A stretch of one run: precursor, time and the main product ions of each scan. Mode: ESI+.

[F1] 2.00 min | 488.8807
Dominant (70-100%)	235.0716
Minor (10-30%)	193.0601 236.0744
Trace (0-10%)	180.0384 194.0469 194.0626 237.0728 340.1398 469.1411

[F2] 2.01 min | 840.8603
Dominant (70-100%)	821.8814 840.8558
Major (30-70%)	374.9835 449.0201 528.8763 560.8961 602.9177 803.8704
Minor (10-30%)	198.0434 261.9270 277.1230 301.9289 304.1089 314.9734 321.1095 349.9725 375.9904 385.9401 403.0228 411.8231 425.8150 438.0323 448.0130 450.0328 484.8138 494.0453 500.8868 516.8755 529.8729 560.5989 603.9092 626.7686 639.7474 652.9648 656.7886 822.8890

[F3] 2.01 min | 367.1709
Dominant (70-100%)	367.1703
Major (30-70%)	208.0819
Minor (10-30%)	128.1077 162.0760 209.0799 243.1334
Trace (0-10%)	81.0410 86.0052 102.0577 126.0567 131.0639 135.0697 148.0646 172.9969 190.0726 194.0933 201.0259 208.1208 219.1329 227.0979 228.1016 245.1497 247.1151 258.1039 266.0657 279.1032 281.1519 285.0914 319.1615 321.1247 322.1409 331.1299 332.1288 339.2097 342.9626 365.1934

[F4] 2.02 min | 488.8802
Dominant (70-100%)	235.0696
Minor (10-30%)	193.0600 236.0755
Trace (0-10%)	133.0384 163.8450 165.0625 194.0400 194.0635 211.0547 224.1137 229.1285 249.0934 267.0374 293.1228 301.9931 310.8750 347.9593 473.1406

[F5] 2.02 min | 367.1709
Dominant (70-100%)	367.1716
Major (30-70%)	208.0823
Minor (10-30%)	190.0700 219.1348
Trace (0-10%)	102.0558 116.0671 126.0500 132.1037 144.0985 148.0574 151.9769 160.0592 162.0789 185.9669 188.0821 189.1590 193.0484 194.0858 203.1355 209.0868 212.0700 212.1006 220.1198 226.0607 232.0697 239.1491 242.1074 243.1297 247.1069 257.1501 261.1207 277.1321 296.1786 332.1161 337.2091 349.1614

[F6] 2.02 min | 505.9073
Dominant (70-100%)	235.0714
Minor (10-30%)	193.0624 488.8810
Trace (0-10%)	120.0407 124.0124 128.0671 130.0499 147.0718 154.0475 176.0353 185.1309 191.0488 192.0594 194.0458 194.0639 217.1077 225.0932 234.0256 235.1390 236.0731 251.0607 267.0464 271.9081 276.0674 298.0485 313.8662 368.1118 369.1350 392.1334 439.4153 439.9159 442.1959 497.9327 502.2146 503.1986 504.1821

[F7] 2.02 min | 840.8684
Dominant (70-100%)	821.8912
Major (30-70%)	374.9899 542.8837 602.9116 803.8704 840.8630
Minor (10-30%)	258.1295 300.9518 301.9301 302.9326 311.9673 339.9301 370.9580 388.9913 413.8547 431.0109 435.0300 437.0210 449.0237 451.8274 500.8730 528.8732 529.8776 529.9637 548.0644 560.8991 591.9282 603.9133 626.7777 652.7957 652.9655 656.7904 693.9811 730.8201 804.8746 822.8925

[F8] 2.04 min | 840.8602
Dominant (70-100%)	821.8853
Major (30-70%)	374.9845 449.0328 528.8756 602.9136 803.8843 840.8610
Minor (10-30%)	187.0522 301.9278 321.1035 375.9853 413.8167 450.0119 451.8242 466.0469 500.8826 542.8653 603.9100 652.7623 804.8794 822.8936
Trace (0-10%)	230.0445 298.9389 349.0212 400.8825 439.4211 439.9261 440.8514 469.8358 560.8842 575.9318 577.8654 626.7679 637.8050 656.7806 730.8170

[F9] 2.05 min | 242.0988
Dominant (70-100%)	242.0976
Minor (10-30%)	197.1255
Trace (0-10%)	112.0321 126.0091 128.1029 133.0484 151.1352 161.1067 168.0838 172.0030 178.0824 182.0943 198.0895 199.1193 206.0807 224.0841 226.0517

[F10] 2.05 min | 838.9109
Dominant (70-100%)	821.8860
Major (30-70%)	449.0164 803.8751 822.8873
Minor (10-30%)	357.9521 374.9828 414.9630 500.8831 528.8774 542.8915 560.8951 602.9110 626.7725 656.7939 730.8239 804.8986
Trace (0-10%)	273.9355 296.9233 301.9336 321.1051 345.9337 354.9536 411.8390 416.9934 435.0029 487.7976 514.9246 558.8621 575.9343 584.9285 620.9340 652.9611 675.9673 693.9665 744.2003 804.8552

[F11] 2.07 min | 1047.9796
Dominant (70-100%)	821.8859
Major (30-70%)	803.8787 822.8911
Minor (10-30%)	528.8773 542.8912 560.8950 602.9098 652.9706 730.8255 804.8757
Trace (0-10%)	172.0471 202.1061 209.0889 229.1550 357.9508 374.9769 375.9944 397.8204 431.0100 439.8268 449.0155 466.0433 486.8676 500.8879 501.8707 526.0759 565.7214 575.9334 626.7902 639.7690 640.7711 643.2321 656.7813 823.8989 840.8582 841.8579

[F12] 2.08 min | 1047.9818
Dominant (70-100%)	821.8943
Major (30-70%)	374.9866 602.9116 803.8759
Minor (10-30%)	209.0897 449.0165 451.8273 469.8391 528.8818 542.9046 560.9049 575.9338 639.7708 652.9755 730.8157 822.8923 840.8619
Trace (0-10%)	230.0536 273.9363 321.1065 338.1350 364.0016 377.9005 425.8253 431.0172 435.0190 448.0183 466.0393 501.9002 529.8799 558.8441 603.9068 656.7847 804.8821 822.1490 824.8848

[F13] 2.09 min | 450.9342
Dominant (70-100%)	439.4269
Major (30-70%)	430.4225 439.9334
Minor (10-30%)	92.0704 98.9736 166.8664 301.9242
Trace (0-10%)	130.0159 145.0347 148.0243 172.0678 186.0189 190.0992 201.0555 214.1214 219.9600 228.9692 235.0683 249.1177 262.9014 273.7849 273.9283 274.9809 289.9394 310.9325 313.9647 319.9274 322.7667 338.9598 340.9259 347.9573 354.0947 375.9862 430.8986 448.2633

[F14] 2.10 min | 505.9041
Dominant (70-100%)	235.0715
Minor (10-30%)	193.0609 236.0729 488.8805
Trace (0-10%)	194.0460 489.8745

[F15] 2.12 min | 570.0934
Dominant (70-100%)	437.0217 528.0861
Major (30-70%)	324.1303 438.0226 442.1812 570.0956
Minor (10-30%)	191.0577 192.0656 273.9338 277.0823 318.9547 340.1554 341.1602 345.9586 356.1225 419.0110 479.0235 529.0750 552.0833
Trace (0-10%)	144.0382 249.0874 250.0929 252.1164 282.1281 299.9586 306.1212 309.1030 310.1102 322.1439 338.1131 374.9847 401.1708 402.1788 439.4263 443.1949 480.0364

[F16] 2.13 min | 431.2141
Dominant (70-100%)	431.2160
Major (30-70%)	152.0802
Minor (10-30%)	116.0717 122.0729 176.0892 206.0957 207.0936 236.1032 254.1125 272.1260 311.1726 395.1889
Trace (0-10%)	118.0570 132.0522 134.0687 135.0563 147.0793 153.0841 198.0877 199.0446 209.0591 217.0542 218.0863 230.1132 233.1225 237.0848 263.1512 293.1641 335.1786 341.1526 359.1755 391.3665 411.1467 413.2003 428.9001 429.1970

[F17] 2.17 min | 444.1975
Dominant (70-100%)	311.1245 402.1877 444.1980
Major (30-70%)	353.1362
Minor (10-30%)	136.0385 143.0669 192.0632 193.0612 238.0796 262.0693 283.1301 312.1282 329.1322 385.1670 426.1838
Trace (0-10%)	119.0740 138.0919 140.1059 148.0634 212.0399 233.8699 249.0865 265.1203 278.0810 280.0813 293.1158 331.1805 335.1182 344.4100 354.1426 361.1682 371.1460 401.1643 403.1986 427.1932 428.1656

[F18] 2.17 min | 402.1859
Dominant (70-100%)	311.1252
Major (30-70%)	402.1896
Minor (10-30%)	192.0638 283.1267 312.1287 329.1389
Trace (0-10%)	95.0579 98.0960 129.0978 130.0202 136.0391 136.0725 164.0665 176.0831 181.1309 182.0490 184.0945 188.0701 202.0550 210.0684 219.8043 223.0930 240.0951 256.1325 258.0972 259.1223 265.1226 328.1659 330.1379 357.2766 358.2000 381.9585 382.2071 383.1863 384.0816 400.1082

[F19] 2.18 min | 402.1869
Dominant (70-100%)	311.1237 402.1850
Minor (10-30%)	120.0668 136.0387 155.1190 156.0791 188.0968 220.0594 220.0964 312.1277 329.1325 357.2574 384.1783
Trace (0-10%)	81.0329 97.0303 116.0718 128.0698 132.1003 146.0771 147.0798 152.0694 167.0176 184.0404 186.0587 193.0614 209.0925 218.0383 226.0793 227.1575 247.0879 259.1248 271.1314 302.0384 331.1039 366.9422 367.1922

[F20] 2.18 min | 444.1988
Dominant (70-100%)	444.1982
Major (30-70%)	193.0595 311.1237 353.1352 402.1851
Minor (10-30%)	156.0729 192.0650 283.1278 319.9670 403.1939 426.1950
Trace (0-10%)	101.0588 124.0418 132.0437 134.0640 146.0169 209.0945 220.0590 226.9754 237.0836 239.0881 249.0725 262.0740 263.0727 271.0620 277.9558 280.0851 280.1354 312.1186 328.2904 329.1334 330.1416 354.1348 384.1678 401.0376 442.2171

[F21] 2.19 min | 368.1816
Dominant (70-100%)	159.1127 368.1802
Minor (10-30%)	247.1085
Trace (0-10%)	113.1035 114.1464 116.0722 118.0240 130.0656 132.0787 144.0201 148.0757 160.1168 180.0711 182.0934 185.0529 187.1059 188.0687 198.0894 202.0551 202.0854 205.1061 211.0715 220.0910 227.1027 229.0961 230.0846 258.1136 276.1216 281.1542 293.1524 305.1159 322.1759 325.1204 332.1201 335.1235 366.1769

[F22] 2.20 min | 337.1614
Dominant (70-100%)	189.0247
Major (30-70%)	231.1310 259.0779 337.1626
Minor (10-30%)	132.0640 132.1029 155.0378 174.1120 178.0689 185.1331 213.1001 262.1111 289.1624 294.0120 301.1207 317.1247 319.1587 329.3745 335.1230 335.1789
Trace (0-10%)	86.0042 130.0766 148.0785 172.0086 175.0847 178.1115 191.0254 207.0374 227.1533 232.1345 242.0804 266.0925 291.1514 295.3613 299.1595 302.1176

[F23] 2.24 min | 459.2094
Dominant (70-100%)	459.2074
Major (30-70%)	143.0692 441.2019
Minor (10-30%)	180.0822 264.0999 269.1610 282.1070 328.1138 393.1741 405.1735 411.1809 442.1949
Trace (0-10%)	85.0276 160.0870 176.0793 176.9612 177.0851 185.0821 191.0762 206.0964 208.0755 218.0911 224.1041 226.0877 243.1235 246.0836 267.0746 280.0977 281.1040 292.0947 300.1219 301.1258 310.1033 412.1965 413.1960 423.1939

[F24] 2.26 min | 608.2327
Dominant (70-100%)	138.0545 168.0636 188.0904 206.1037 403.1376
Major (30-70%)	170.0824 182.0448 214.0721 404.1399
Minor (10-30%)	156.1005 171.0854 172.0568 188.1696 218.0700 235.0651 287.1245 350.0987 405.1487 406.1520 410.2062 421.1404 496.6779 505.6840 505.7190 550.7303 598.9305
Trace (0-10%)	204.0914 243.0846 301.0821 357.1382 391.1625 425.1720 448.1846 500.6920 548.1260 573.2724

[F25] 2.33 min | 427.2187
Dominant (70-100%)	427.2188
Major (30-70%)	310.1401
Minor (10-30%)	208.1089 246.1237 266.1113
Trace (0-10%)	134.0697 137.0783 138.0795 139.0603 149.0700 153.1042 162.1007 163.0870 179.1051 190.0937 191.0964 196.0918 206.0888 218.0931 218.1325 220.1039 232.1098 236.1012 248.1024 251.0984 264.1334 265.1292 282.1440 292.1269 311.1424 335.1639 339.1667 353.1795 383.2018 410.1602 425.1959

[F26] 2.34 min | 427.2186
Dominant (70-100%)	427.2194
Minor (10-30%)	266.1135 310.1391
Trace (0-10%)	137.0694 152.0810 153.1015 162.1062 163.0839 164.0840 181.0957 190.0977 206.0930 208.1069 209.1102 218.1268 220.1074 232.1118 238.1245 246.1216 247.1264 248.1028 250.1181 257.1125 264.1327 267.1121 274.1183 281.1229 282.1435 292.1272 311.1418 335.1709 353.1827 383.1964 384.2020 411.1972 425.2131

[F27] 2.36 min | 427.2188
Dominant (70-100%)	427.2188
Major (30-70%)	310.1394
Trace (0-10%)	127.0854 136.0732 137.0706 152.0732 153.0988 162.1037 163.0853 164.0840 179.1019 190.0993 191.0799 191.1043 208.1093 209.1089 220.1081 236.1047 238.1130 246.1237 247.1336 248.1020 250.1180 252.1407 264.1317 265.1357 266.1130 274.1183 281.1222 282.1340 292.1284 293.1334 311.1423 340.1355 353.1793 383.1939

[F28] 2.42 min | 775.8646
Dominant (70-100%)	652.7930 757.8508
Major (30-70%)	766.8685
Minor (10-30%)	92.0728 171.0606 247.0736 326.8482 374.9784 411.8338 427.8313 451.1972 466.8391 510.8651 524.8842 526.8901 528.8781 550.4211 554.3123 575.8230 579.7292 634.7702 656.7922 693.8870 754.5271 754.8620 758.8407 767.3536 767.8465 772.1160 775.8719
Trace (0-10%)	173.1247 230.0460 440.8298 521.9039 743.8613 761.8114

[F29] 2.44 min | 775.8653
Dominant (70-100%)	757.8511 766.8665
Major (30-70%)	775.8666
Minor (10-30%)	301.9218 301.9538 422.8483 429.2305 470.9427 510.8542 528.8807 547.8854 579.7462 634.7859 652.7994 656.7881 721.3198 736.8437 748.8646 758.3486 767.3604 767.8635
Trace (0-10%)	92.0689 400.9582 434.4124 439.8383 451.8371 455.8242 501.8868 525.9014 529.8792 578.7532 637.4753 653.7997 747.8262 758.8574 774.2766

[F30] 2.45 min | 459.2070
Dominant (70-100%)	441.2003 459.2121
Major (30-70%)	411.1819
Minor (10-30%)	134.0696 188.0828 206.0930 264.0949 280.0969 282.1062 328.1166 375.1726 393.1807 394.1859 423.1897
Trace (0-10%)	183.1125 192.1213 194.0857 196.1033 216.0811 234.0854 244.0789 269.1620 281.1192 284.1155 310.1160 328.1565 329.1534 347.1692 357.1547 376.1631 395.1677 412.1934 417.1281 442.1559 442.2190 443.2039

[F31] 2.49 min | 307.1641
Dominant (70-100%)	305.1571
Minor (10-30%)	208.0971
Trace (0-10%)	162.0905 307.1641

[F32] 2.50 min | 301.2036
Dominant (70-100%)	283.1753
Minor (10-30%)	89.0595 133.0851 177.1107 187.1079 284.1791
Trace (0-10%)	86.0963 158.1177 188.1124 195.1207 211.1434 239.1469 285.1820

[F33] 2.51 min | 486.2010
Dominant (70-100%)	486.2031
Major (30-70%)	134.0716 293.1601
Minor (10-30%)	236.1021 263.1151
Trace (0-10%)	116.0674 130.0461 144.0809 147.0563 156.0837 162.0656 164.0804 168.0776 173.0332 208.0735 208.1497 209.0713 219.1235 229.1008 244.1002 247.1556 259.1127 294.1594 300.0918 315.1472 326.1487 327.1116 338.0854 355.1019 381.0757 422.1992 423.2045 440.1883 468.1949 470.2352 483.2323

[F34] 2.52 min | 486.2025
Dominant (70-100%)	486.2020
Major (30-70%)	293.1617
Minor (10-30%)	134.0713 236.1022 263.1142 422.2006
Trace (0-10%)	135.0562 135.0715 136.0870 153.0691 156.0836 162.0662 164.0836 180.0724 190.0989 192.1099 202.0963 208.0984 209.0813 218.0974 237.1044 245.1017 247.1568 249.0972 274.0714 291.0901 293.1137 294.1643 300.1068 327.1087 338.0782 355.1121 423.2057 468.1883 469.1886 484.1756

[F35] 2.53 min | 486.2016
Dominant (70-100%)	486.2025
Major (30-70%)	293.1623
Minor (10-30%)	134.0709 247.1565 422.2107
Trace (0-10%)	135.0558 135.0729 153.0623 162.0663 163.0481 164.0793 165.0526 166.0574 192.1095 208.0683 224.1019 228.0788 236.1035 237.1107 263.1125 274.0789 294.1637 295.1674 300.0981 302.1385 309.1023 309.1463 327.1114 355.1031 423.2019 423.2342 440.1936 468.1982 469.1764 484.1792 484.2119

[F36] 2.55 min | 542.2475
Dominant (70-100%)	542.2416
Major (30-70%)	227.1024 524.2388
Minor (10-30%)	167.0854 183.0842 199.1089 202.1573 203.0908 213.1253 217.0828 229.1143 244.0771 287.1075 441.2052 476.2545 481.1212 525.2417 539.2307 540.2442
Trace (0-10%)	125.0701 172.1202 185.1251 203.1440 215.0963 219.1027 246.0971 271.1417 293.1545 346.1415 354.1552 364.0932 369.0696 427.1397 443.2034 446.1799 540.1846

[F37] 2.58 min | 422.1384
Dominant (70-100%)	184.0762 229.0965 422.1389
Major (30-70%)	183.0917 349.1221
Minor (10-30%)	130.0641 156.0824 185.0782 230.0983 257.0911
Trace (0-10%)	128.0646 131.0690 159.0900 166.0645 168.0824 168.1032 170.0580 178.0489 185.1025 188.0718 196.0775 205.1755 211.0861 217.0938 231.1038 238.0376 263.1153 285.1399 293.0782 305.1374 350.1216 358.1467 387.1086 411.7100 420.1934 420.2336

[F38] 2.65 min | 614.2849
Dominant (70-100%)	213.1238
Major (30-70%)	402.1671
Minor (10-30%)	214.1254 289.0848 374.1745 611.2852 614.2861
Trace (0-10%)	116.0700 126.0526 130.1282 136.0732 142.0852 146.0641 147.1193 154.0518 174.0600 179.0841 190.0548 197.0901 215.1318 217.0984 245.0955 247.0712 261.0916 262.1270 266.1903 269.1441 291.0790 316.1292 330.1878 364.2090 375.1645 403.1777 468.1932 545.2808 612.3025

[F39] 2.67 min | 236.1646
Dominant (70-100%)	236.1623
Minor (10-30%)	212.1280 218.1528 231.0811
Trace (0-10%)	83.0851 99.0403 111.0886 114.0664 130.0885 132.0665 134.0656 152.1057 156.9744 169.9305 180.1035 181.0125 181.0522 185.1589 187.1154 203.0721 214.1019 217.2011 220.1249 221.0764 228.1311 229.1195 229.8624

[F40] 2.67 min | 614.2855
Dominant (70-100%)	213.1233
Major (30-70%)	402.1735
Minor (10-30%)	214.1241 261.0891 289.0863 374.1763 403.1731 468.2007 611.2891 612.2877
Trace (0-10%)	146.0652 153.1014 156.0823 174.0602 197.0945 201.0972 213.0833 217.1057 245.0966 266.1821 277.1443 292.0729 326.1788 330.1883 339.1225 367.1762 375.1766 404.1721 436.1499 442.2349 469.2054 545.2582 595.2332 596.2328 611.1453 614.2942

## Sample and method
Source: Homo sapiens
Instrument: maXis impact HD
Study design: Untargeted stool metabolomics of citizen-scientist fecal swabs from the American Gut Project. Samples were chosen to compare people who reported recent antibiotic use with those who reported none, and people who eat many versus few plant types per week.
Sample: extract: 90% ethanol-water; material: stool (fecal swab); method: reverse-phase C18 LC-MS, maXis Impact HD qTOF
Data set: American Gut Phase 1 - Metabolomics
